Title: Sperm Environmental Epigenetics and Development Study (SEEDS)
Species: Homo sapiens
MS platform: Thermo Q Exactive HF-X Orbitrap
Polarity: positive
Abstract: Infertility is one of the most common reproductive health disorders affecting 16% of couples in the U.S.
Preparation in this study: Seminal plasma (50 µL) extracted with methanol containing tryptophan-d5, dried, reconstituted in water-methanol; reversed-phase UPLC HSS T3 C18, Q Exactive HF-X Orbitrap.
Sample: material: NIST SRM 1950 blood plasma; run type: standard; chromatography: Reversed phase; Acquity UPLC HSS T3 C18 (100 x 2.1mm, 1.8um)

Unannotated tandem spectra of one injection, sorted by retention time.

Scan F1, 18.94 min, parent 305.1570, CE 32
|| m/z (Th) || INTENSITY [%] ||
|| 51.9403 || 12 ||
|| 67.9350 || 20 ||
|| 84.9378 || 6 ||
|| 184.8600 || 4 ||
|| 200.8560 || 4 ||
|| 201.8656 || 24 ||
|| 202.8733 || 58 ||
|| 203.8792 || 16 ||
|| 216.8893 || 10 ||
|| 217.8554 || 7 ||
|| 218.8681 || 64 ||
|| 219.8749 || 22 ||
|| 220.8839 || 80 ||
|| 221.8844 || 8 ||
|| 230.8661 || 5 ||
|| 232.8839 || 4 ||
|| 234.8994 || 15 ||
|| 242.9046 || 11 ||
|| 272.9486 || 4 ||
|| 276.8495 || 4 ||
|| 290.9622 || 24 ||
|| 305.1576 || 100 ||

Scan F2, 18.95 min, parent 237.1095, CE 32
|| m/z (Th) || INTENSITY [%] ||
|| 71.0492 || 26 ||
|| 73.0468 || 12 ||
|| 76.9328 || 11 ||
|| 93.9341 || 9 ||
|| 94.9436 || 12 ||
|| 106.9437 || 54 ||
|| 108.9592 || 100 ||
|| 120.9598 || 10 ||
|| 122.9749 || 10 ||
|| 126.9690 || 9 ||
|| 148.9715 || 10 ||
|| 150.9906 || 10 ||
|| 160.9744 || 7 ||
|| 161.0098 || 9 ||
|| 177.0032 || 7 ||
|| 189.0056 || 9 ||
|| 191.0195 || 19 ||
|| 204.9993 || 9 ||
|| 207.0672 || 9 ||
|| 209.0323 || 13 ||
|| 222.9529 || 18 ||
|| 223.0631 || 56 ||

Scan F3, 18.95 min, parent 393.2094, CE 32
|| m/z (Th) || INTENSITY [%] ||
|| 162.8902 || 1 ||
|| 253.0861 || 2 ||
|| 266.9789 || 2 ||
|| 349.4098 || 3 ||
|| 353.1796 || 1 ||
|| 389.4433 || 2 ||
|| 393.2063 || 100 ||

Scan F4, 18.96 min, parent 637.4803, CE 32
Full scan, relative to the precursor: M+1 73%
|| m/z (Th) || INTENSITY [%] ||
|| 381.2449 || 4 ||
|| 637.4777 || 100 ||

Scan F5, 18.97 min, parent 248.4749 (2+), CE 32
|| m/z (Th) || INTENSITY [%] ||
|| 96.9374 || 14 ||
|| 99.0435 || 16 ||
|| 115.0747 || 12 ||
|| 146.9739 || 39 ||
|| 147.9897 || 21 ||
|| 152.9853 || 12 ||
|| 159.0644 || 52 ||
|| 186.0058 || 21 ||
|| 188.0218 || 63 ||
|| 189.0058 || 24 ||
|| 209.8833 || 12 ||
|| 216.0164 || 16 ||
|| 220.4465 || 44 ||
|| 220.9454 || 15 ||
|| 227.4508 || 100 ||
|| 227.9511 || 37 ||
|| 229.4490 || 23 ||
|| 233.1535 || 18 ||
|| 234.0307 || 34 ||
|| 236.4573 || 41 ||
|| 236.9552 || 13 ||
|| 289.9164 || 28 ||

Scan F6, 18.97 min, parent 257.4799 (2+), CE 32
|| m/z (Th) || INTENSITY [%] ||
|| 80.9475 || 9 ||
|| 87.0810 || 9 ||
|| 125.0266 || 45 ||
|| 140.0687 || 12 ||
|| 166.9459 || 16 ||
|| 180.9612 || 77 ||
|| 182.9401 || 15 ||
|| 194.9793 || 44 ||
|| 196.9560 || 68 ||
|| 197.9591 || 12 ||
|| 199.8760 || 14 ||
|| 202.8871 || 39 ||
|| 203.8835 || 12 ||
|| 210.9721 || 100 ||
|| 216.8891 || 9 ||
|| 217.8851 || 26 ||
|| 218.8814 || 30 ||
|| 219.8794 || 18 ||
|| 224.9873 || 33 ||
|| 227.4550 || 21 ||
|| 243.0015 || 19 ||
|| 302.7869 || 9 ||

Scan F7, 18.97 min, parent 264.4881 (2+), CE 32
|| m/z (Th) || INTENSITY [%] ||
|| 74.9378 || 6 ||
|| 96.9377 || 10 ||
|| 128.9649 || 7 ||
|| 135.9707 || 6 ||
|| 146.9747 || 21 ||
|| 209.8794 || 6 ||
|| 210.8815 || 5 ||
|| 218.4483 || 8 ||
|| 220.4439 || 25 ||
|| 220.9455 || 5 ||
|| 227.4516 || 100 ||
|| 227.9518 || 34 ||
|| 229.4478 || 11 ||
|| 229.9499 || 5 ||
|| 234.4591 || 47 ||
|| 234.9602 || 14 ||
|| 236.4568 || 47 ||
|| 236.9556 || 14 ||
|| 241.8618 || 6 ||
|| 243.4643 || 16 ||
|| 243.9639 || 7 ||
|| 289.9183 || 15 ||

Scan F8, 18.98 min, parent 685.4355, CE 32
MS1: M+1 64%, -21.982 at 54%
|| m/z (Th) || INTENSITY [%] ||
|| 184.0739 || 1 ||
|| 213.2537 || 1 ||
|| 302.8131 || 1 ||
|| 685.4355 || 100 ||

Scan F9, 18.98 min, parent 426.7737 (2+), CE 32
|| m/z (Th) || INTENSITY [%] ||
|| 69.0705 || 6 ||
|| 83.0860 || 6 ||
|| 86.0965 || 34 ||
|| 97.1017 || 7 ||
|| 104.1068 || 9 ||
|| 125.0002 || 10 ||
|| 184.0739 || 100 ||
|| 184.1088 || 9 ||
|| 250.2523 || 9 ||
|| 256.0016 || 12 ||
|| 302.7948 || 6 ||
|| 361.1785 || 6 ||
|| 362.1793 || 7 ||
|| 364.1780 || 9 ||
|| 366.2005 || 8 ||
|| 417.2885 || 19 ||
|| 462.3389 || 6 ||
|| 490.3661 || 49 ||
|| 491.3696 || 8 ||

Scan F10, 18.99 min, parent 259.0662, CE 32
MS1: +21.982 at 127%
|| m/z (Th) || INTENSITY [%] ||
|| 51.9402 || 4 ||
|| 67.9349 || 8 ||
|| 83.9299 || 3 ||
|| 84.9376 || 3 ||
|| 167.0190 || 8 ||
|| 170.1180 || 4 ||
|| 183.0157 || 6 ||
|| 185.0297 || 33 ||
|| 197.0288 || 15 ||
|| 201.0260 || 12 ||
|| 201.8661 || 7 ||
|| 202.8726 || 3 ||
|| 203.8803 || 4 ||
|| 212.9700 || 5 ||
|| 213.0265 || 3 ||
|| 215.0401 || 99 ||
|| 218.8672 || 23 ||
|| 219.8760 || 20 ||
|| 220.8822 || 7 ||
|| 227.0530 || 8 ||
|| 231.0379 || 5 ||
|| 245.0505 || 100 ||

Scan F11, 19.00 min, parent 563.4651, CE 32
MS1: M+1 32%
|| m/z (Th) || INTENSITY [%] ||
|| 62.6029 || 3 ||
|| 62.6109 || 1 ||
|| 140.8535 || 1 ||
|| 563.4657 || 100 ||

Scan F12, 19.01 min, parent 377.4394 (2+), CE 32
|| m/z (Th) || INTENSITY [%] ||
|| 218.8672 || 9 ||
|| 260.9315 || 9 ||
|| 278.9429 || 17 ||
|| 296.9518 || 18 ||
|| 302.7853 || 8 ||
|| 316.9603 || 9 ||
|| 321.3749 || 12 ||
|| 328.3997 || 19 ||
|| 328.9025 || 15 ||
|| 331.3994 || 10 ||
|| 337.4095 || 12 ||
|| 340.4003 || 29 ||
|| 340.9090 || 14 ||
|| 346.9196 || 13 ||
|| 347.4108 || 9 ||
|| 348.9136 || 14 ||
|| 349.4082 || 100 ||
|| 349.9105 || 42 ||
|| 356.4166 || 24 ||
|| 356.9153 || 11 ||
|| 358.4119 || 26 ||
|| 358.9147 || 11 ||

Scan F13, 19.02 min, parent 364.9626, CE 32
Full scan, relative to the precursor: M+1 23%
|| m/z (Th) || INTENSITY [%] ||
|| 155.9623 || 11 ||
|| 169.9769 || 5 ||
|| 171.9937 || 5 ||
|| 172.9894 || 7 ||
|| 175.9885 || 5 ||
|| 176.9863 || 8 ||
|| 186.0087 || 5 ||
|| 187.0052 || 4 ||
|| 189.0056 || 4 ||
|| 190.0030 || 12 ||
|| 191.0024 || 11 ||
|| 202.8734 || 29 ||
|| 212.0260 || 6 ||
|| 213.0222 || 7 ||
|| 214.0399 || 10 ||
|| 215.0387 || 5 ||
|| 218.8681 || 57 ||
|| 220.8837 || 20 ||
|| 268.0883 || 5 ||
|| 269.0855 || 5 ||
|| 318.9185 || 19 ||
|| 336.9313 || 100 ||

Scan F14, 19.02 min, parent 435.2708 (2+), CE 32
|| m/z (Th) || INTENSITY [%] ||
|| 71.0729 || 4 ||
|| 86.0965 || 44 ||
|| 125.0002 || 15 ||
|| 155.9613 || 7 ||
|| 163.0154 || 19 ||
|| 170.9950 || 5 ||
|| 174.9909 || 6 ||
|| 184.0735 || 49 ||
|| 189.0058 || 10 ||
|| 190.0033 || 8 ||
|| 211.0262 || 7 ||
|| 214.0417 || 6 ||
|| 267.0909 || 5 ||
|| 268.0880 || 4 ||
|| 362.1813 || 5 ||
|| 363.1837 || 8 ||
|| 364.1808 || 23 ||
|| 365.1847 || 4 ||
|| 447.2901 || 10 ||
|| 506.3611 || 100 ||
|| 507.3650 || 22 ||
|| 528.3425 || 9 ||

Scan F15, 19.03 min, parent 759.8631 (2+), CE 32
|| m/z (Th) || INTENSITY [%] ||
|| 125.0000 || 5 ||
|| 184.0735 || 100 ||
|| 185.0766 || 2 ||
|| 598.8912 || 3 ||

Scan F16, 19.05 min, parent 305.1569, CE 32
|| m/z (Th) || INTENSITY [%] ||
|| 51.9402 || 10 ||
|| 67.9351 || 18 ||
|| 84.9379 || 5 ||
|| 102.9481 || 4 ||
|| 184.8613 || 3 ||
|| 201.8656 || 21 ||
|| 202.8735 || 49 ||
|| 203.8795 || 15 ||
|| 216.8900 || 8 ||
|| 217.8579 || 5 ||
|| 218.8681 || 56 ||
|| 219.8749 || 22 ||
|| 220.8840 || 76 ||
|| 221.8846 || 8 ||
|| 230.8668 || 6 ||
|| 232.8839 || 5 ||
|| 234.9001 || 13 ||
|| 242.9051 || 10 ||
|| 272.9513 || 4 ||
|| 276.8510 || 3 ||
|| 290.9622 || 23 ||
|| 305.1577 || 100 ||

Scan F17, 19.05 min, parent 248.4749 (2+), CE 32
|| m/z (Th) || INTENSITY [%] ||
|| 96.9377 || 18 ||
|| 99.0443 || 12 ||
|| 128.9648 || 12 ||
|| 146.9743 || 36 ||
|| 147.9911 || 35 ||
|| 159.0655 || 48 ||
|| 186.0085 || 14 ||
|| 188.0215 || 48 ||
|| 189.0091 || 16 ||
|| 202.9881 || 13 ||
|| 217.0140 || 18 ||
|| 220.4443 || 44 ||
|| 220.9470 || 12 ||
|| 227.4521 || 100 ||
|| 227.9510 || 36 ||
|| 229.4505 || 29 ||
|| 233.1543 || 11 ||
|| 234.0310 || 19 ||
|| 234.4632 || 14 ||
|| 236.4585 || 23 ||
|| 236.9571 || 13 ||
|| 289.9207 || 25 ||

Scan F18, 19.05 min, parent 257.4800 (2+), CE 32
|| m/z (Th) || INTENSITY [%] ||
|| 51.9404 || 9 ||
|| 125.0271 || 39 ||
|| 140.0687 || 16 ||
|| 146.9751 || 13 ||
|| 166.9455 || 17 ||
|| 180.9612 || 72 ||
|| 194.9777 || 32 ||
|| 196.9564 || 73 ||
|| 197.9586 || 17 ||
|| 202.8848 || 35 ||
|| 203.8864 || 13 ||
|| 210.9722 || 100 ||
|| 212.9831 || 9 ||
|| 214.9673 || 17 ||
|| 217.8839 || 25 ||
|| 218.8826 || 29 ||
|| 219.8805 || 18 ||
|| 224.9877 || 28 ||
|| 225.0749 || 9 ||
|| 227.4545 || 13 ||
|| 242.9982 || 13 ||
|| 302.7864 || 12 ||

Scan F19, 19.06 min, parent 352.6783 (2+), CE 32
|| m/z (Th) || INTENSITY [%] ||
|| 57.0702 || 10 ||
|| 147.1171 || 7 ||
|| 191.1432 || 13 ||
|| 203.8732 || 11 ||
|| 219.8637 || 7 ||
|| 220.8799 || 6 ||
|| 221.8837 || 8 ||
|| 230.0588 || 6 ||
|| 246.0908 || 7 ||
|| 262.0479 || 16 ||
|| 271.1111 || 7 ||
|| 278.0802 || 17 ||
|| 305.9436 || 17 ||
|| 306.9451 || 7 ||
|| 323.9547 || 23 ||
|| 324.6471 || 16 ||
|| 324.9557 || 8 ||
|| 325.1476 || 6 ||
|| 344.6612 || 10 ||
|| 352.6784 || 100 ||
|| 403.2047 || 17 ||
|| 459.2663 || 21 ||

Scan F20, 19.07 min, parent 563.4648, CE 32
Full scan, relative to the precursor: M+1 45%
|| m/z (Th) || INTENSITY [%] ||
|| 57.0700 || 2 ||
|| 69.0702 || 2 ||
|| 71.0860 || 1 ||
|| 83.0852 || 2 ||
|| 85.1010 || 1 ||
|| 97.1015 || 1 ||
|| 151.1822 || 1 ||
|| 223.0393 || 1 ||
|| 285.2434 || 2 ||
|| 313.2734 || 2 ||
|| 404.8736 || 1 ||
|| 454.6894 || 1 ||
|| 563.4666 || 100 ||

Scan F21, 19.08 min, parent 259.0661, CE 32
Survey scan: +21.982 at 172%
|| m/z (Th) || INTENSITY [%] ||
|| 51.9400 || 4 ||
|| 67.9348 || 6 ||
|| 84.9369 || 3 ||
|| 102.9479 || 3 ||
|| 167.0186 || 10 ||
|| 170.1183 || 5 ||
|| 183.0149 || 6 ||
|| 185.0299 || 32 ||
|| 197.0295 || 13 ||
|| 201.0250 || 8 ||
|| 201.8648 || 7 ||
|| 203.8825 || 4 ||
|| 212.9712 || 4 ||
|| 213.0282 || 4 ||
|| 215.0401 || 100 ||
|| 218.8680 || 22 ||
|| 219.8770 || 18 ||
|| 220.8819 || 4 ||
|| 227.0475 || 7 ||
|| 231.0398 || 3 ||
|| 232.8855 || 3 ||
|| 245.0509 || 99 ||

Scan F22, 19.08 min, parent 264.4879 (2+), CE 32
|| m/z (Th) || INTENSITY [%] ||
|| 96.9376 || 10 ||
|| 114.9485 || 5 ||
|| 128.9637 || 9 ||
|| 146.9746 || 19 ||
|| 203.8809 || 5 ||
|| 209.8791 || 5 ||
|| 210.8806 || 5 ||
|| 218.4453 || 6 ||
|| 218.9496 || 5 ||
|| 220.4438 || 21 ||
|| 220.9449 || 7 ||
|| 226.9544 || 7 ||
|| 227.4515 || 100 ||
|| 227.9518 || 33 ||
|| 229.4477 || 12 ||
|| 234.4592 || 45 ||
|| 234.9604 || 14 ||
|| 236.4568 || 43 ||
|| 236.9571 || 14 ||
|| 241.8592 || 7 ||
|| 243.4653 || 18 ||
|| 289.9186 || 15 ||

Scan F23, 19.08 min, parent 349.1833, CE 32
|| m/z (Th) || INTENSITY [%] ||
|| 67.9350 || 1 ||
|| 139.0149 || 1 ||
|| 200.8789 || 5 ||
|| 216.8749 || 4 ||
|| 218.8903 || 5 ||
|| 272.9836 || 4 ||
|| 284.9354 || 1 ||
|| 302.9466 || 6 ||
|| 320.9593 || 9 ||
|| 349.1829 || 100 ||

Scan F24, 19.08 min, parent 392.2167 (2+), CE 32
|| m/z (Th) || INTENSITY [%] ||
|| 57.0703 || 8 ||
|| 147.1161 || 10 ||
|| 148.1187 || 3 ||
|| 149.0594 || 4 ||
|| 262.0481 || 3 ||
|| 266.9818 || 3 ||
|| 270.2795 || 3 ||
|| 278.0795 || 4 ||
|| 279.0786 || 3 ||
|| 294.3135 || 2 ||
|| 324.6491 || 3 ||
|| 333.2765 || 4 ||
|| 344.6687 || 3 ||
|| 352.6784 || 100 ||
|| 353.1781 || 56 ||
|| 359.6917 || 7 ||
|| 360.1895 || 4 ||
|| 377.7385 || 6 ||
|| 377.9259 || 3 ||
|| 378.2388 || 3 ||
|| 403.2029 || 5 ||
|| 459.2683 || 6 ||

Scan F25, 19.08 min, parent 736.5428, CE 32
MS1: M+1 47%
|| m/z (Th) || INTENSITY [%] ||
|| 74.0965 || 100 ||
|| 184.0735 || 3 ||

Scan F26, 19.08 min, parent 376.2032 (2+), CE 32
|| m/z (Th) || INTENSITY [%] ||
|| 57.0699 || 11 ||
|| 90.9766 || 21 ||
|| 257.1716 || 10 ||
|| 266.9817 || 16 ||
|| 296.9500 || 14 ||
|| 302.8061 || 14 ||
|| 339.4007 || 12 ||
|| 347.8924 || 9 ||
|| 348.4093 || 57 ||
|| 348.9130 || 13 ||
|| 352.6781 || 100 ||
|| 353.1775 || 35 ||
|| 357.4150 || 11 ||
|| 361.9033 || 9 ||
|| 403.2050 || 11 ||

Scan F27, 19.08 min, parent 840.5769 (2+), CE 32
|| m/z (Th) || INTENSITY [%] ||
|| 124.9998 || 14 ||
|| 146.9822 || 11 ||
|| 163.0155 || 13 ||
|| 184.0735 || 48 ||
|| 185.0768 || 10 ||
|| 363.9868 || 7 ||
|| 469.2686 || 6 ||
|| 506.3609 || 62 ||
|| 507.3625 || 14 ||
|| 524.2689 || 17 ||
|| 525.2792 || 6 ||
|| 528.3452 || 100 ||
|| 529.3493 || 23 ||
|| 598.5518 || 6 ||
|| 599.5553 || 10 ||
|| 629.5481 || 18 ||
|| 722.5528 || 6 ||
|| 723.5508 || 14 ||
|| 781.6161 || 12 ||
|| 782.6188 || 24 ||
|| 1152.8093 || 10 ||
|| 1153.8003 || 9 ||

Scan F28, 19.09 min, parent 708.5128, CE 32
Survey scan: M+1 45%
|| m/z (Th) || INTENSITY [%] ||
|| 57.0702 || 14 ||
|| 111.1407 || 7 ||
|| 150.1420 || 7 ||
|| 327.0784 || 29 ||
|| 383.1414 || 60 ||
|| 439.2039 || 55 ||
|| 495.2655 || 100 ||
|| 551.3314 || 63 ||
|| 607.3933 || 63 ||
|| 663.4578 || 57 ||
|| 708.5088 || 12 ||

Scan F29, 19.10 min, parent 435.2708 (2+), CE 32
|| m/z (Th) || INTENSITY [%] ||
|| 71.0731 || 5 ||
|| 86.0965 || 43 ||
|| 124.9997 || 15 ||
|| 140.9847 || 4 ||
|| 155.9620 || 4 ||
|| 163.0158 || 15 ||
|| 170.9957 || 4 ||
|| 174.9901 || 5 ||
|| 184.0735 || 47 ||
|| 189.0051 || 9 ||
|| 190.0033 || 7 ||
|| 211.0277 || 6 ||
|| 214.0398 || 5 ||
|| 265.0741 || 4 ||
|| 267.0855 || 5 ||
|| 362.1750 || 5 ||
|| 363.1832 || 7 ||
|| 364.1790 || 24 ||
|| 447.2834 || 9 ||
|| 506.3605 || 100 ||
|| 507.3655 || 21 ||
|| 528.3433 || 11 ||

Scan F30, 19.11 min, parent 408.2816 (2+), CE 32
|| m/z (Th) || INTENSITY [%] ||
|| 57.0702 || 9 ||
|| 67.0539 || 9 ||
|| 69.0699 || 10 ||
|| 86.0965 || 37 ||
|| 93.0697 || 10 ||
|| 95.0853 || 12 ||
|| 104.1060 || 14 ||
|| 107.0883 || 11 ||
|| 184.0741 || 100 ||
|| 256.0037 || 11 ||
|| 259.0005 || 10 ||
|| 279.1336 || 15 ||
|| 293.1542 || 13 ||
|| 352.6783 || 34 ||
|| 353.1752 || 46 ||
|| 391.8079 || 18 ||
|| 392.3023 || 11 ||
|| 398.7772 || 55 ||
|| 399.2782 || 18 ||
|| 399.7717 || 31 ||
|| 400.8163 || 17 ||
|| 478.3242 || 24 ||

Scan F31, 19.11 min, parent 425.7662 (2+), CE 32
|| m/z (Th) || INTENSITY [%] ||
|| 81.0694 || 3 ||
|| 86.0964 || 23 ||
|| 104.1063 || 6 ||
|| 124.9999 || 8 ||
|| 184.0735 || 100 ||
|| 185.0764 || 9 ||
|| 259.0012 || 7 ||
|| 280.1313 || 5 ||
|| 281.1396 || 5 ||
|| 294.1531 || 9 ||
|| 295.1572 || 6 ||
|| 345.2112 || 15 ||
|| 365.1931 || 10 ||
|| 399.2655 || 6 ||
|| 399.7703 || 3 ||
|| 400.2776 || 42 ||
|| 400.7752 || 11 ||
|| 409.2842 || 9 ||
|| 416.2852 || 6 ||
|| 490.3646 || 17 ||
|| 491.3657 || 4 ||
|| 506.3621 || 10 ||

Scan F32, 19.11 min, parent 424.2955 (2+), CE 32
|| m/z (Th) || INTENSITY [%] ||
|| 86.0965 || 15 ||
|| 104.1075 || 4 ||
|| 125.0006 || 5 ||
|| 184.0735 || 100 ||
|| 256.0052 || 5 ||
|| 259.0012 || 7 ||
|| 279.1360 || 12 ||
|| 280.1454 || 9 ||
|| 286.1433 || 5 ||
|| 293.1514 || 13 ||
|| 293.6556 || 4 ||
|| 294.1581 || 7 ||
|| 300.1622 || 5 ||
|| 359.1703 || 4 ||
|| 398.7764 || 19 ||
|| 399.2768 || 30 ||
|| 399.7766 || 37 ||
|| 408.2803 || 5 ||
|| 408.7822 || 10 ||
|| 415.2893 || 4 ||
|| 415.7849 || 5 ||
|| 490.3666 || 4 ||

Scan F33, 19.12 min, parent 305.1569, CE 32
|| m/z (Th) || INTENSITY [%] ||
|| 51.9402 || 11 ||
|| 67.9350 || 17 ||
|| 84.9378 || 6 ||
|| 102.9484 || 4 ||
|| 184.8612 || 4 ||
|| 201.8655 || 23 ||
|| 202.8732 || 49 ||
|| 203.8796 || 15 ||
|| 216.8891 || 8 ||
|| 217.8559 || 5 ||
|| 218.8681 || 59 ||
|| 219.8750 || 23 ||
|| 220.8839 || 76 ||
|| 221.8841 || 8 ||
|| 230.8654 || 6 ||
|| 232.8834 || 5 ||
|| 234.8995 || 13 ||
|| 242.9051 || 11 ||
|| 272.9488 || 3 ||
|| 276.8511 || 4 ||
|| 290.9623 || 23 ||
|| 305.1576 || 100 ||

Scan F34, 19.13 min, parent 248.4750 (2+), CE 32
|| m/z (Th) || INTENSITY [%] ||
|| 96.9385 || 14 ||
|| 99.0447 || 13 ||
|| 115.0759 || 13 ||
|| 146.9750 || 25 ||
|| 147.9924 || 23 ||
|| 159.0665 || 39 ||
|| 186.0063 || 21 ||
|| 188.0224 || 46 ||
|| 189.0098 || 23 ||
|| 216.0195 || 13 ||
|| 217.0089 || 12 ||
|| 220.4450 || 37 ||
|| 227.4519 || 100 ||
|| 227.5010 || 11 ||
|| 227.9501 || 33 ||
|| 229.4486 || 21 ||
|| 233.1537 || 13 ||
|| 234.0300 || 22 ||
|| 235.0185 || 13 ||
|| 236.4568 || 40 ||
|| 236.9576 || 12 ||
|| 289.9189 || 20 ||

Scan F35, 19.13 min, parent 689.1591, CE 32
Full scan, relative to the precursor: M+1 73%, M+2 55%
|| m/z (Th) || INTENSITY [%] ||
|| 73.0484 || 3 ||
|| 229.7850 || 2 ||
|| 362.0385 || 2 ||
|| 470.9594 || 2 ||
|| 689.1625 || 100 ||

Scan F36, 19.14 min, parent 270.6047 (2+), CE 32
|| m/z (Th) || INTENSITY [%] ||
|| 108.9415 || 22 ||
|| 108.9597 || 21 ||
|| 109.9598 || 20 ||
|| 110.9569 || 53 ||
|| 124.9722 || 19 ||
|| 140.9850 || 16 ||
|| 182.8846 || 20 ||
|| 198.8814 || 43 ||
|| 199.8874 || 39 ||
|| 200.8980 || 100 ||
|| 201.8941 || 38 ||
|| 213.9065 || 17 ||
|| 214.9141 || 77 ||
|| 216.8877 || 67 ||
|| 217.8921 || 44 ||
|| 218.8877 || 77 ||
|| 223.9550 || 35 ||
|| 224.9505 || 59 ||
|| 228.9368 || 42 ||
|| 238.9668 || 27 ||
|| 242.9615 || 42 ||
|| 321.0066 || 18 ||

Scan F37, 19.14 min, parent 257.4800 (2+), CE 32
|| m/z (Th) || INTENSITY [%] ||
|| 67.9355 || 11 ||
|| 125.0265 || 36 ||
|| 140.0688 || 15 ||
|| 145.9675 || 9 ||
|| 146.9739 || 14 ||
|| 166.9472 || 14 ||
|| 180.9613 || 76 ||
|| 194.9779 || 41 ||
|| 196.9562 || 68 ||
|| 197.9581 || 11 ||
|| 202.8875 || 39 ||
|| 203.8832 || 9 ||
|| 210.9726 || 100 ||
|| 214.9680 || 9 ||
|| 216.8867 || 13 ||
|| 217.8839 || 22 ||
|| 218.8817 || 31 ||
|| 219.8770 || 13 ||
|| 220.8905 || 11 ||
|| 224.9900 || 32 ||
|| 227.4536 || 27 ||
|| 242.9984 || 15 ||

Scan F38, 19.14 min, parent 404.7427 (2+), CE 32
|| m/z (Th) || INTENSITY [%] ||
|| 72.9356 || 26 ||
|| 79.0553 || 26 ||
|| 81.0708 || 44 ||
|| 91.0548 || 45 ||
|| 95.0857 || 39 ||
|| 121.9792 || 29 ||
|| 188.9247 || 29 ||
|| 226.9433 || 30 ||
|| 229.9419 || 37 ||
|| 294.3162 || 38 ||
|| 316.3436 || 31 ||
|| 359.1700 || 65 ||
|| 360.1718 || 74 ||
|| 361.8855 || 34 ||
|| 495.1598 || 64 ||
|| 496.1548 || 100 ||
|| 498.1561 || 31 ||

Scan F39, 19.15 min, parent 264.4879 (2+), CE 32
|| m/z (Th) || INTENSITY [%] ||
|| 74.9377 || 6 ||
|| 96.9377 || 10 ||
|| 114.9489 || 5 ||
|| 128.9637 || 8 ||
|| 146.9746 || 20 ||
|| 209.8806 || 5 ||
|| 210.8821 || 6 ||
|| 218.4465 || 7 ||
|| 218.9505 || 5 ||
|| 220.4443 || 26 ||
|| 220.9457 || 7 ||
|| 227.4514 || 100 ||
|| 227.9521 || 33 ||
|| 229.4491 || 12 ||
|| 234.4598 || 42 ||
|| 234.9603 || 16 ||
|| 236.4571 || 47 ||
|| 236.9581 || 17 ||
|| 241.8610 || 5 ||
|| 243.4652 || 20 ||
|| 243.9648 || 7 ||
|| 289.9169 || 15 ||

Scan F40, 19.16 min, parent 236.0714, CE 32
|| m/z (Th) || INTENSITY [%] ||
|| 51.9403 || 15 ||
|| 83.9298 || 16 ||
|| 104.9480 || 14 ||
|| 105.0338 || 11 ||
|| 106.9439 || 14 ||
|| 106.9639 || 20 ||
|| 107.9615 || 83 ||
|| 108.9590 || 28 ||
|| 119.9510 || 11 ||
|| 125.9717 || 33 ||
|| 127.9679 || 12 ||
|| 130.9436 || 13 ||
|| 147.9903 || 10 ||
|| 174.0061 || 100 ||
|| 175.9978 || 23 ||
|| 176.0227 || 39 ||
|| 189.9572 || 10 ||
|| 193.9995 || 14 ||
|| 207.9675 || 15 ||
|| 208.0465 || 13 ||
|| 221.9545 || 13 ||
|| 222.0282 || 11 ||

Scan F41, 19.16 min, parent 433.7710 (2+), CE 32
|| m/z (Th) || INTENSITY [%] ||
|| 72.9374 || 10 ||
|| 86.0961 || 49 ||
|| 95.0857 || 10 ||
|| 125.0011 || 13 ||
|| 184.0735 || 50 ||
|| 202.8704 || 10 ||
|| 216.9532 || 10 ||
|| 218.5255 || 10 ||
|| 237.0800 || 19 ||
|| 276.8689 || 10 ||
|| 302.7934 || 13 ||
|| 357.2119 || 10 ||
|| 359.1727 || 10 ||
|| 360.1841 || 43 ||
|| 361.1834 || 74 ||
|| 362.1823 || 13 ||
|| 368.8430 || 15 ||
|| 404.9193 || 19 ||
|| 447.2774 || 12 ||
|| 506.3592 || 100 ||
|| 507.3639 || 23 ||
|| 528.3433 || 18 ||

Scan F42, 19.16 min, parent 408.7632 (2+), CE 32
|| m/z (Th) || INTENSITY [%] ||
|| 57.0703 || 11 ||
|| 71.0859 || 13 ||
|| 81.0703 || 10 ||
|| 86.0965 || 33 ||
|| 93.0693 || 10 ||
|| 95.0859 || 11 ||
|| 104.1074 || 15 ||
|| 125.0002 || 9 ||
|| 184.0740 || 100 ||
|| 218.8693 || 10 ||
|| 259.0045 || 13 ||
|| 279.1370 || 20 ||
|| 302.7933 || 9 ||
|| 329.1820 || 10 ||
|| 337.1840 || 9 ||
|| 353.1806 || 15 ||
|| 399.2859 || 20 ||
|| 399.7744 || 27 ||
|| 400.2736 || 12 ||
|| 401.3060 || 13 ||
|| 478.3274 || 32 ||
|| 506.3586 || 17 ||

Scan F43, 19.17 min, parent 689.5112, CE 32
|| m/z (Th) || INTENSITY [%] ||
|| 95.0848 || 2 ||
|| 302.7949 || 3 ||
|| 311.0305 || 1 ||
|| 353.2384 || 1 ||
|| 409.2732 || 2 ||
|| 689.5057 || 100 ||

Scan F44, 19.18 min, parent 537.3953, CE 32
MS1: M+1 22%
|| m/z (Th) || INTENSITY [%] ||
|| 50.3059 || 1 ||
|| 59.7067 || 4 ||
|| 59.7127 || 2 ||
|| 537.3960 || 100 ||

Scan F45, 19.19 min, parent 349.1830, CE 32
|| m/z (Th) || INTENSITY [%] ||
|| 67.9344 || 1 ||
|| 139.0149 || 2 ||
|| 199.8723 || 1 ||
|| 200.8784 || 8 ||
|| 214.8938 || 1 ||
|| 216.8731 || 6 ||
|| 218.8916 || 5 ||
|| 228.8752 || 1 ||
|| 250.9634 || 1 ||
|| 268.9928 || 1 ||
|| 272.9820 || 7 ||
|| 284.9352 || 1 ||
|| 302.9461 || 6 ||
|| 320.9609 || 9 ||
|| 334.9720 || 1 ||
|| 341.9561 || 1 ||
|| 349.1829 || 100 ||

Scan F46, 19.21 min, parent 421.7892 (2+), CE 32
|| m/z (Th) || INTENSITY [%] ||
|| 60.0808 || 2 ||
|| 86.0965 || 14 ||
|| 104.1068 || 2 ||
|| 125.0002 || 6 ||
|| 181.0538 || 3 ||
|| 184.0735 || 100 ||
|| 185.0783 || 4 ||
|| 195.0686 || 2 ||
|| 236.2375 || 17 ||
|| 237.2428 || 3 ||
|| 259.0005 || 6 ||
|| 264.2687 || 6 ||
|| 412.2871 || 9 ||
|| 412.7839 || 25 ||
|| 413.2852 || 10 ||
|| 421.7888 || 13 ||
|| 506.3607 || 3 ||
|| 640.5006 || 2 ||
|| 641.5033 || 2 ||

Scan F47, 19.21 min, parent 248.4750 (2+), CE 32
|| m/z (Th) || INTENSITY [%] ||
|| 96.9378 || 24 ||
|| 115.0751 || 15 ||
|| 146.9740 || 37 ||
|| 147.9901 || 34 ||
|| 152.9868 || 16 ||
|| 159.0654 || 65 ||
|| 186.0068 || 18 ||
|| 188.0214 || 69 ||
|| 189.0042 || 17 ||
|| 216.0184 || 18 ||
|| 217.0089 || 19 ||
|| 220.0412 || 16 ||
|| 220.4435 || 49 ||
|| 227.4514 || 100 ||
|| 227.9511 || 44 ||
|| 229.4503 || 24 ||
|| 233.1561 || 18 ||
|| 234.0298 || 33 ||
|| 234.4593 || 16 ||
|| 236.4560 || 51 ||
|| 236.9571 || 21 ||
|| 289.9171 || 25 ||

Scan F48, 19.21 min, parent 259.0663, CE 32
|| m/z (Th) || INTENSITY [%] ||
|| 51.9401 || 5 ||
|| 67.9349 || 6 ||
|| 102.9485 || 3 ||
|| 167.0164 || 9 ||
|| 170.1183 || 3 ||
|| 183.0145 || 6 ||
|| 185.0294 || 30 ||
|| 197.0285 || 14 ||
|| 201.0262 || 8 ||
|| 201.8653 || 9 ||
|| 203.8800 || 5 ||
|| 212.9744 || 4 ||
|| 213.0261 || 4 ||
|| 215.0399 || 100 ||
|| 218.8678 || 24 ||
|| 219.8751 || 21 ||
|| 220.8823 || 6 ||
|| 227.0456 || 7 ||
|| 228.9390 || 7 ||
|| 229.9376 || 5 ||
|| 245.0509 || 100 ||
|| 245.1088 || 4 ||

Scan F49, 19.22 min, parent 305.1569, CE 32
|| m/z (Th) || INTENSITY [%] ||
|| 51.9402 || 12 ||
|| 67.9350 || 21 ||
|| 84.9376 || 6 ||
|| 102.9483 || 5 ||
|| 184.8620 || 4 ||
|| 201.8660 || 22 ||
|| 202.8735 || 56 ||
|| 203.8794 || 18 ||
|| 216.8895 || 9 ||
|| 217.8590 || 6 ||
|| 218.8681 || 65 ||
|| 219.8745 || 25 ||
|| 220.8839 || 83 ||
|| 221.8838 || 9 ||
|| 230.8665 || 7 ||
|| 232.8823 || 5 ||
|| 234.8998 || 13 ||
|| 242.9047 || 11 ||
|| 272.9488 || 3 ||
|| 276.8513 || 5 ||
|| 290.9628 || 25 ||
|| 305.1578 || 100 ||

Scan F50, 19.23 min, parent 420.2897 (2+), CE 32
|| m/z (Th) || INTENSITY [%] ||
|| 67.0544 || 3 ||
|| 69.0699 || 3 ||
|| 71.0858 || 3 ||
|| 79.0545 || 3 ||
|| 81.0701 || 3 ||
|| 86.0964 || 13 ||
|| 93.0699 || 5 ||
|| 95.0857 || 3 ||
|| 104.1066 || 7 ||
|| 184.0733 || 41 ||
|| 184.1090 || 3 ||
|| 236.2373 || 25 ||
|| 237.2391 || 4 ||
|| 237.9932 || 4 ||
|| 255.0073 || 11 ||
|| 256.0030 || 36 ||
|| 264.2678 || 5 ||
|| 404.3146 || 4 ||
|| 410.7877 || 26 ||
|| 411.2849 || 100 ||
|| 411.7856 || 39 ||
|| 420.2910 || 24 ||

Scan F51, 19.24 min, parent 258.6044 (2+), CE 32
|| m/z (Th) || INTENSITY [%] ||
|| 58.0654 || 3 ||
|| 67.9350 || 5 ||
|| 83.9297 || 3 ||
|| 84.9371 || 3 ||
|| 170.1174 || 4 ||
|| 185.0294 || 14 ||
|| 197.0290 || 16 ||
|| 201.0254 || 4 ||
|| 201.8653 || 3 ||
|| 203.8830 || 6 ||
|| 211.9375 || 3 ||
|| 212.9748 || 4 ||
|| 213.0266 || 4 ||
|| 215.0400 || 81 ||
|| 217.8812 || 4 ||
|| 218.8670 || 23 ||
|| 219.8744 || 6 ||
|| 220.8827 || 5 ||
|| 227.0503 || 9 ||
|| 228.9423 || 4 ||
|| 231.0344 || 5 ||
|| 245.0508 || 100 ||

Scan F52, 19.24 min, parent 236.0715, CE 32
|| m/z (Th) || INTENSITY [%] ||
|| 51.9405 || 17 ||
|| 83.9299 || 18 ||
|| 104.9486 || 11 ||
|| 105.0340 || 13 ||
|| 106.9443 || 14 ||
|| 106.9639 || 23 ||
|| 107.9616 || 100 ||
|| 108.9595 || 34 ||
|| 125.9720 || 36 ||
|| 127.9681 || 15 ||
|| 130.9435 || 16 ||
|| 144.9596 || 9 ||
|| 174.0062 || 94 ||
|| 175.9987 || 26 ||
|| 176.0232 || 38 ||
|| 181.9258 || 10 ||
|| 189.9570 || 15 ||
|| 193.9980 || 11 ||
|| 207.9674 || 14 ||
|| 208.0484 || 16 ||
|| 221.9558 || 15 ||
|| 222.0328 || 10 ||

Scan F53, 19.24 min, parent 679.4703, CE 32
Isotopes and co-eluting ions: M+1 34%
|| m/z (Th) || INTENSITY [%] ||
|| 54.9017 || 12 ||
|| 71.9370 || 12 ||
|| 367.2112 || 17 ||
|| 679.4752 || 100 ||

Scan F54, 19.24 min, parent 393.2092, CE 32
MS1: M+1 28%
|| m/z (Th) || INTENSITY [%] ||
|| 111.1139 || 2 ||
|| 141.1687 || 1 ||
|| 149.0226 || 2 ||
|| 149.0588 || 2 ||
|| 184.0726 || 2 ||
|| 266.9809 || 2 ||
|| 295.3178 || 2 ||
|| 333.2811 || 3 ||
|| 348.4099 || 2 ||
|| 349.4046 || 3 ||
|| 349.9135 || 2 ||
|| 353.1796 || 2 ||
|| 353.6727 || 2 ||
|| 393.2070 || 100 ||

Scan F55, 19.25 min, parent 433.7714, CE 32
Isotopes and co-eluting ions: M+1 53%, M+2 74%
|| m/z (Th) || INTENSITY [%] ||
|| 86.0962 || 74 ||
|| 104.8875 || 15 ||
|| 124.9996 || 20 ||
|| 160.8468 || 13 ||
|| 163.0165 || 27 ||
|| 184.0742 || 57 ||
|| 202.8743 || 15 ||
|| 203.8783 || 19 ||
|| 218.8694 || 18 ||
|| 346.2786 || 17 ||
|| 360.1867 || 54 ||
|| 361.1852 || 100 ||
|| 368.8438 || 20 ||
|| 404.9146 || 30 ||

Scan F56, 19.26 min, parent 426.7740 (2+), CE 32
|| m/z (Th) || INTENSITY [%] ||
|| 71.0856 || 10 ||
|| 85.1012 || 10 ||
|| 86.0964 || 37 ||
|| 104.1071 || 14 ||
|| 124.9998 || 12 ||
|| 131.0007 || 3 ||
|| 140.9848 || 7 ||
|| 157.0175 || 5 ||
|| 169.0159 || 4 ||
|| 177.0223 || 4 ||
|| 184.0735 || 100 ||
|| 185.0769 || 3 ||
|| 211.0261 || 4 ||
|| 223.0269 || 5 ||
|| 229.0400 || 5 ||
|| 359.1660 || 9 ||
|| 360.1688 || 8 ||
|| 361.1676 || 5 ||
|| 362.1661 || 10 ||
|| 426.7735 || 3 ||
|| 492.3819 || 71 ||
|| 493.3854 || 17 ||

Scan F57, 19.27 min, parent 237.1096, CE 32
|| m/z (Th) || INTENSITY [%] ||
|| 71.0494 || 21 ||
|| 73.0461 || 8 ||
|| 76.9328 || 9 ||
|| 93.9355 || 11 ||
|| 94.9435 || 11 ||
|| 106.9437 || 46 ||
|| 108.9593 || 100 ||
|| 120.9577 || 7 ||
|| 122.9747 || 13 ||
|| 126.9689 || 12 ||
|| 148.9719 || 12 ||
|| 150.9906 || 11 ||
|| 160.9743 || 7 ||
|| 161.0096 || 7 ||
|| 177.0038 || 6 ||
|| 189.0045 || 7 ||
|| 191.0193 || 14 ||
|| 205.0005 || 11 ||
|| 207.0672 || 11 ||
|| 209.0325 || 14 ||
|| 222.9545 || 17 ||
|| 223.0636 || 46 ||

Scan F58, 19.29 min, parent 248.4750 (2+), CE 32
|| m/z (Th) || INTENSITY [%] ||
|| 96.9376 || 13 ||
|| 99.0443 || 17 ||
|| 115.0754 || 13 ||
|| 146.9749 || 33 ||
|| 147.9910 || 32 ||
|| 159.0648 || 39 ||
|| 186.0063 || 17 ||
|| 188.0217 || 54 ||
|| 189.0082 || 24 ||
|| 216.0186 || 14 ||
|| 217.0119 || 13 ||
|| 220.4436 || 41 ||
|| 227.4515 || 100 ||
|| 227.9540 || 28 ||
|| 229.4507 || 16 ||
|| 233.1547 || 11 ||
|| 234.0292 || 23 ||
|| 234.4613 || 11 ||
|| 236.4574 || 39 ||
|| 236.9599 || 16 ||
|| 241.8628 || 12 ||
|| 289.9200 || 18 ||

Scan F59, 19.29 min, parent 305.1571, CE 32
|| m/z (Th) || INTENSITY [%] ||
|| 51.9403 || 11 ||
|| 67.9350 || 19 ||
|| 84.9376 || 6 ||
|| 102.9484 || 5 ||
|| 184.8621 || 4 ||
|| 201.8652 || 22 ||
|| 202.8733 || 54 ||
|| 203.8796 || 18 ||
|| 216.8900 || 9 ||
|| 217.8560 || 5 ||
|| 218.8680 || 61 ||
|| 219.8748 || 23 ||
|| 220.8838 || 81 ||
|| 221.8844 || 8 ||
|| 230.8660 || 7 ||
|| 232.8833 || 5 ||
|| 234.8993 || 13 ||
|| 242.9053 || 12 ||
|| 272.9504 || 4 ||
|| 276.8512 || 4 ||
|| 290.9629 || 23 ||
|| 305.1576 || 100 ||

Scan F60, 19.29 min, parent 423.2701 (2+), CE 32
|| m/z (Th) || INTENSITY [%] ||
|| 71.0730 || 6 ||
|| 86.0965 || 56 ||
|| 95.0858 || 6 ||
|| 125.0003 || 20 ||
|| 155.9618 || 7 ||
|| 163.0150 || 19 ||
|| 184.0736 || 91 ||
|| 185.0769 || 12 ||
|| 189.0070 || 7 ||
|| 190.0033 || 13 ||
|| 337.1758 || 7 ||
|| 338.1736 || 8 ||
|| 339.1828 || 7 ||
|| 340.1810 || 66 ||
|| 341.1880 || 8 ||
|| 413.7867 || 24 ||
|| 447.2847 || 9 ||
|| 478.3314 || 8 ||
|| 504.3432 || 10 ||
|| 506.3608 || 100 ||
|| 507.3631 || 28 ||
|| 508.3649 || 7 ||
